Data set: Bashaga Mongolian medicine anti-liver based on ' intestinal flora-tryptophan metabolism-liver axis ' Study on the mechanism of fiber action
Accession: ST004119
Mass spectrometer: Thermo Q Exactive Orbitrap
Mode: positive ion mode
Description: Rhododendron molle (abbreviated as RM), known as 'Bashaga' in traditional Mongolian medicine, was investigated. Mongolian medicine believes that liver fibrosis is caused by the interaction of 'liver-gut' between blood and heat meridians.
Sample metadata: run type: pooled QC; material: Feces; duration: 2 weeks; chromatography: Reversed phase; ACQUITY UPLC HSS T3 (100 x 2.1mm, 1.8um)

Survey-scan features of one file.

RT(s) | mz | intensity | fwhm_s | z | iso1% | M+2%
738 | 270.3008 | 2.5e5 | 24 | - | - | -
738 | 143.9590 | 1.7e5 | 36 | - | - | -
738 | 314.3054 | 1.5e5 | 24 | - | - | -
740 | 413.3418 | 8.4e5 | 17 | - | - | -
740 | 425.3395 | 6.2e5 | 6 | - | - | -
740 | 273.2580 | 2.1e5 | 24 | - | - | -
740 | 848.6303 | 1.5e5 | 13 | - | - | -
740 | 132.1021 | 1.4e5 | 45 | - | - | -
742 | 439.3189 | 1.2e6 | 11 | - | - | -
742 | 366.2643 | 9.9e5 | 6 | - | - | -
742 | 385.3469 | 9.6e5 | 11 | - | - | -
742 | 245.2261 | 6.8e5 | 6 | - | - | -
742 | 403.3574 | 6.3e5 | 9 | - | - | -
742 | 340.3577 | 4.4e5 | 9 | - | - | -
742 | 110.0718 | 4.1e5 | 24 | - | - | -
742 | 138.0664 | 4.0e5 | 17 | - | - | -
742 | 123.1172 | 2.0e5 | 13 | - | - | -
742 | 243.0840 | 1.7e5 | 19 | - | - | -
744 | 423.3622 | 2.0e6 | 13 | 1 | 39 | -
744 | 417.3367 | 8.0e5 | 15 | - | - | -
744 | 309.2427 | 4.1e5 | 21 | - | - | -
744 | 399.3260 | 4.0e5 | 13 | - | - | -
744 | 108.5181 | 3.1e5 | 19 | - | - | -
746 | 125.0842 | 7.4e5 | 17 | - | - | -
746 | 243.0026 | 6.3e5 | 47 | - | - | -
746 | 547.2728 | 5.5e5 | 24 | - | - | -
746 | 409.3471 | 4.9e5 | 13 | - | - | -
746 | 140.0821 | 4.9e5 | 21 | - | - | -
746 | 149.0824 | 3.7e5 | 19 | - | - | -
746 | 633.4532 | 2.1e5 | 26 | - | - | -
746 | 577.4823 | 2.1e5 | 9 | - | - | -
746 | 723.5383 | 2.0e5 | 11 | - | - | -
746 | 494.8121 | 2.0e5 | 30 | - | - | -
746 | 837.4080 | 1.7e5 | 13 | - | - | -
746 | 200.2131 | 1.7e5 | 54 | - | - | -
746 | 322.3066 | 1.7e5 | 19 | - | - | -
746 | 101.5093 | 1.7e5 | 28 | - | - | -
746 | 130.1990 | 1.5e5 | 15 | - | - | -
746 | 221.1577 | 1.4e5 | 28 | - | - | -
746 | 673.5286 | 1.4e5 | 13 | - | - | -
748 | 589.4830 | 2.2e6 | 9 | 1 | 37 | -
748 | 553.3899 | 2.1e6 | 9 | - | - | -
748 | 401.3419 | 1.7e6 | 9 | - | - | -
748 | 559.5178 | 1.6e6 | 28 | 1 | 30 | -
748 | 312.3263 | 1.5e6 | 6 | - | - | -
748 | 628.5510 | 1.0e6 | 6 | - | - | -
748 | 397.3832 | 9.7e5 | 24 | 1 | 38 | -
748 | 462.4634 | 9.4e5 | 41 | - | - | -
748 | 411.3261 | 9.1e5 | 11 | - | - | -
748 | 617.4754 | 8.8e5 | 28 | 1 | 49 | -
748 | 203.9714 | 8.8e5 | 45 | - | - | -
748 | 531.4082 | 7.6e5 | 6 | - | - | -
748 | 485.3605 | 7.6e5 | 9 | - | - | -
748 | 597.4492 | 5.4e5 | 15 | 1 | 39 | -
748 | 659.4859 | 4.8e5 | 28 | 1 | 51 | -
748 | 591.3355 | 4.7e5 | 11 | 1 | 51 | -
748 | 517.3718 | 4.0e5 | 24 | - | - | -
748 | 593.4762 | 3.7e5 | 11 | - | - | -
748 | 336.2381 | 3.6e5 | 56 | - | - | -
748 | 205.1227 | 3.5e5 | 9 | - | - | -
748 | 200.2072 | 3.3e5 | 17 | - | - | -
748 | 625.4800 | 3.3e5 | 19 | - | - | -
748 | 182.0226 | 3.3e5 | 28 | - | - | -
748 | 461.2357 | 3.1e5 | 36 | - | - | -
748 | 301.1258 | 2.8e5 | 11 | - | - | -
748 | 617.2781 | 2.8e5 | 41 | - | - | -
748 | 623.4644 | 2.7e5 | 34 | - | - | -
748 | 624.5199 | 2.5e5 | 28 | - | - | -
748 | 385.2562 | 2.3e5 | 39 | - | - | -
748 | 612.4680 | 2.1e5 | 15 | - | - | -
748 | 330.3004 | 2.1e5 | 17 | - | - | -
748 | 130.1750 | 1.5e5 | 19 | - | - | -
751 | 132.0355 | 9.6e5 | 45 | - | - | -
751 | 377.3204 | 8.6e5 | 11 | - | - | -
751 | 110.5223 | 6.8e5 | 21 | - | - | -
751 | 538.5392 | 2.8e5 | 30 | - | - | -
751 | 208.0210 | 2.4e5 | 84 | - | - | -
751 | 657.4705 | 2.3e5 | 34 | - | - | -
751 | 140.9855 | 2.2e5 | 45 | - | - | -
751 | 132.0325 | 2.0e5 | 47 | - | - | -
751 | 134.5301 | 1.9e5 | 21 | - | - | -
753 | 109.5221 | 3.8e5 | 17 | - | - | -
753 | 325.9375 | 2.3e5 | 28 | - | - | -
753 | 112.0239 | 1.7e5 | 24 | - | - | -
755 | 167.9866 | 2.0e5 | 21 | - | - | -
755 | 381.3152 | 2.0e5 | 15 | - | - | -
757 | 629.4181 | 3.8e5 | 15 | - | - | -
757 | 441.3728 | 2.0e5 | 11 | - | - | -
757 | 208.0153 | 1.6e5 | 21 | - | - | -
757 | 144.1385 | 1.6e5 | 28 | - | - | -
759 | 537.5358 | 1.0e6 | 21 | - | - | -
759 | 443.3524 | 6.9e5 | 9 | - | - | -
759 | 541.3761 | 5.1e5 | 6 | - | - | -
759 | 685.4944 | 4.0e5 | 9 | - | - | -
759 | 779.3661 | 3.0e5 | 22 | - | - | -
759 | 856.1095 | 2.0e5 | 17 | - | - | -
759 | 513.4196 | 1.9e5 | 21 | - | - | -
759 | 461.3627 | 1.9e5 | 17 | - | - | -
761 | 192.9446 | 1.0e6 | 47 | - | - | -
761 | 362.8998 | 7.4e5 | 19 | - | - | -
761 | 125.0840 | 6.7e5 | 9 | - | - | -
761 | 401.3420 | 5.8e5 | 15 | - | - | -
761 | 139.9149 | 4.2e5 | 11 | - | - | -
761 | 352.3574 | 4.2e5 | 13 | - | - | -
761 | 326.3780 | 2.9e5 | 11 | - | - | -
761 | 675.3199 | 2.7e5 | 28 | - | - | -
761 | 279.1592 | 2.5e5 | 9 | - | - | -
761 | 563.3404 | 2.1e5 | 19 | - | - | -
763 | 371.3158 | 1.6e6 | 9 | - | - | -
763 | 112.0510 | 1.1e6 | 15 | - | - | -
763 | 402.3495 | 9.4e5 | 9 | - | - | -
763 | 439.3189 | 7.5e5 | 11 | - | - | -
763 | 284.9111 | 7.1e5 | 30 | - | - | -
763 | 447.2870 | 3.8e5 | 11 | - | - | -
763 | 798.5694 | 3.2e5 | 13 | - | - | -
763 | 385.3469 | 3.1e5 | 11 | - | - | -
763 | 417.3364 | 2.6e5 | 11 | - | - | -
763 | 601.4724 | 2.6e5 | 17 | - | - | -
763 | 383.3310 | 2.4e5 | 15 | - | - | -
763 | 355.2454 | 2.3e5 | 30 | - | - | -
763 | 383.3675 | 2.0e5 | 13 | - | - | -
763 | 612.3230 | 1.9e5 | 17 | - | - | -
763 | 530.8121 | 1.8e5 | 13 | - | - | -
763 | 615.7897 | 1.8e5 | 13 | - | - | -
763 | 751.3722 | 1.6e5 | 9 | - | - | -
766 | 429.3731 | 1.7e6 | 11 | 1 | 33 | -
766 | 277.9223 | 9.9e5 | 19 | - | - | -
766 | 708.5112 | 3.4e5 | 13 | - | - | -
766 | 798.3174 | 2.6e5 | 13 | - | - | -
766 | 840.6112 | 2.4e5 | 11 | - | - | -
766 | 556.4062 | 2.1e5 | 15 | - | - | -
766 | 635.2888 | 1.8e5 | 28 | - | - | -
766 | 422.2748 | 1.7e5 | 15 | - | - | -
766 | 111.0921 | 1.5e5 | 13 | - | - | -
768 | 856.3601 | 5.6e5 | 13 | - | - | -
768 | 561.3978 | 4.1e5 | 17 | - | - | -
768 | 200.2196 | 3.6e5 | 11 | - | - | -
768 | 856.8610 | 2.5e5 | 22 | - | - | -
768 | 103.9560 | 2.1e5 | 28 | - | - | -
768 | 216.2327 | 1.9e5 | 32 | - | - | -
768 | 821.6021 | 1.7e5 | 15 | - | - | -
768 | 677.4809 | 1.6e5 | 13 | - | - | -
768 | 305.1571 | 1.5e5 | 15 | - | - | -
768 | 498.3645 | 1.4e5 | 11 | - | - | -
770 | 425.3781 | 2.2e6 | 11 | 1 | 32 | -
770 | 465.3709 | 1.8e6 | 11 | 1 | 32 | -
770 | 585.2698 | 1.4e6 | 6 | - | - | -
770 | 862.6841 | 6.2e5 | 15 | 1 | 51 | -
770 | 664.4568 | 4.4e5 | 15 | - | - | -
770 | 542.5146 | 3.7e5 | 13 | - | - | -
770 | 793.6084 | 3.6e5 | 15 | - | - | -
772 | 367.3363 | 1.2e6 | 13 | - | - | -
774 | 612.4171 | 9.8e5 | 11 | - | - | -
774 | 566.4115 | 3.1e5 | 9 | - | - | -
